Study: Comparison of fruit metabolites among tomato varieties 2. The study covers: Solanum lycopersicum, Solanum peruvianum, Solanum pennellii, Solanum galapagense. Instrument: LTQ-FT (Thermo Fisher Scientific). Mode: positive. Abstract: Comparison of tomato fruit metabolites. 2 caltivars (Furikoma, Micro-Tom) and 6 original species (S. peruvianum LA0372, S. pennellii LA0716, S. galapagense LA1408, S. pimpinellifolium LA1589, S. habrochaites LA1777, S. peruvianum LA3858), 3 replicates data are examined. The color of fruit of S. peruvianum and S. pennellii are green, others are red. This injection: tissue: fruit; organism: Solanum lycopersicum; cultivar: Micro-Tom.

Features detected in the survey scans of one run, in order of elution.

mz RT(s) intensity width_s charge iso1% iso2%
1102.667 1833 6.5e3 18 - - -
207.159 1835 1.2e4 29 - - -
415.198 1835 1.0e4 14 - - -
1120.729 1835 9.9e3 142 - - -
379.038 1837 6.5e4 16 - - -
545.944 1837 1.1e4 170 - - -
470.357 1837 9.8e3 39 - - -
781.540 1837 6.9e3 39 - - -
377.784 1837 4.4e3 18 - - -
239.212 1839 1.3e4 27 - - -
1101.661 1839 7.1e3 81 - - -
236.184 1841 5.5e4 20 - - -
316.284 1841 1.9e4 8 - - -
612.208 1841 7.3e3 44 - - -
810.949 1843 6.9e3 24 - - -
143.118 1845 9.2e3 9 - - -
1119.690 1845 8.0e3 37 - - -
230.248 1847 7.8e4 7 - - -
541.281 1847 2.6e4 56 - - -
782.552 1847 1.0e4 94 - - -
546.279 1847 9.2e3 17 - - -
540.621 1847 6.6e3 22 - - -
343.295 1848 6.8e4 7 1 15 -
142.098 1848 4.6e4 15 - - -
269.812 1848 1.1e4 37 - - -
610.295 1848 8.1e3 19 - - -
609.241 1848 7.3e3 53 - - -
236.184 1850 4.9e4 9 - - -
381.036 1850 2.0e4 27 - - -
811.436 1852 5.9e3 8 - - -
382.015 1854 4.6e3 19 - - -
470.357 1856 8.1e3 39 - - -
299.306 1858 5.5e4 12 - - -
534.319 1858 5.0e4 8 - - -
143.118 1858 1.1e4 17 - - -
379.043 1862 4.6e3 10 - - -
236.184 1864 5.6e4 10 - - -
309.998 1864 1.6e4 22 - - -
239.212 1866 1.2e4 29 - - -
142.098 1868 4.6e4 31 - - -
198.185 1868 1.3e4 45 - - -
359.752 1868 9.9e3 12 - - -
1120.730 1868 9.5e3 20 - - -
541.610 1868 6.7e3 49 - - -
810.379 1870 1.4e4 36 - - -
249.206 1872 2.8e4 26 - - -
308.001 1872 1.7e4 31 - - -
359.749 1872 1.1e4 53 - - -
269.809 1872 9.9e3 39 - - -
769.401 1874 1.6e4 34 - - -
541.616 1876 1.3e4 16 - - -
539.627 1876 1.1e4 18 - - -
269.814 1876 9.5e3 28 - - -
379.039 1882 6.3e4 64 - - -
540.621 1884 6.1e3 11 - - -
810.949 1884 5.7e3 32 - - -
782.552 1886 1.3e4 44 - - -
534.320 1887 2.7e4 7 - - -
377.041 1889 6.8e4 69 - - -
236.184 1896 6.0e4 17 - - -
810.448 1896 6.8e3 49 - - -
540.956 1896 5.0e3 10 - - -
810.432 1898 1.3e4 212 - - -
142.097 1901 4.1e4 12 - - -
810.900 1901 3.2e4 159 - - -
198.185 1903 1.6e4 42 - - -
382.029 1903 1.5e4 133 - - -
142.098 1905 4.5e4 30 - - -
224.186 1905 1.3e4 100 - - -
469.354 1907 3.6e4 333 - - -
1103.703 1907 1.3e4 98 - - -
787.605 1907 1.1e4 20 - - -
1118.687 1909 6.8e3 69 - - -
379.039 1911 6.1e4 16 1 10 30
469.348 1913 7.3e3 102 - - -
1124.602 1913 4.0e3 12 - - -
1119.727 1915 2.6e4 332 - - -
1495.790 1917 9.8e3 18 - - -
142.098 1921 4.4e4 10 - - -
352.252 1921 3.6e4 10 - - -
1125.685 1921 7.5e3 37 - - -
308.001 1923 1.2e4 23 - - -
207.159 1923 1.1e4 23 - - -
143.060 1923 6.5e3 13 - - -
1139.610 1923 3.3e3 14 - - -
236.178 1925 4.4e3 20 - - -
143.118 1927 1.0e4 92 - - -
378.039 1929 2.9e4 10 - - -
810.433 1929 1.4e4 21 - - -
311.995 1929 4.0e3 8 - - -
379.039 1933 6.2e4 21 - - -
237.187 1933 6.8e3 23 - - -
266.229 1933 3.9e3 18 - - -
249.206 1935 2.8e4 101 - - -
377.042 1937 7.1e4 29 - - -
666.435 1937 1.2e4 39 - - -
780.571 1937 8.3e3 61 - - -
142.098 1939 3.9e4 18 - - -
541.282 1939 3.4e4 243 - - -
1120.730 1939 1.0e4 122 - - -
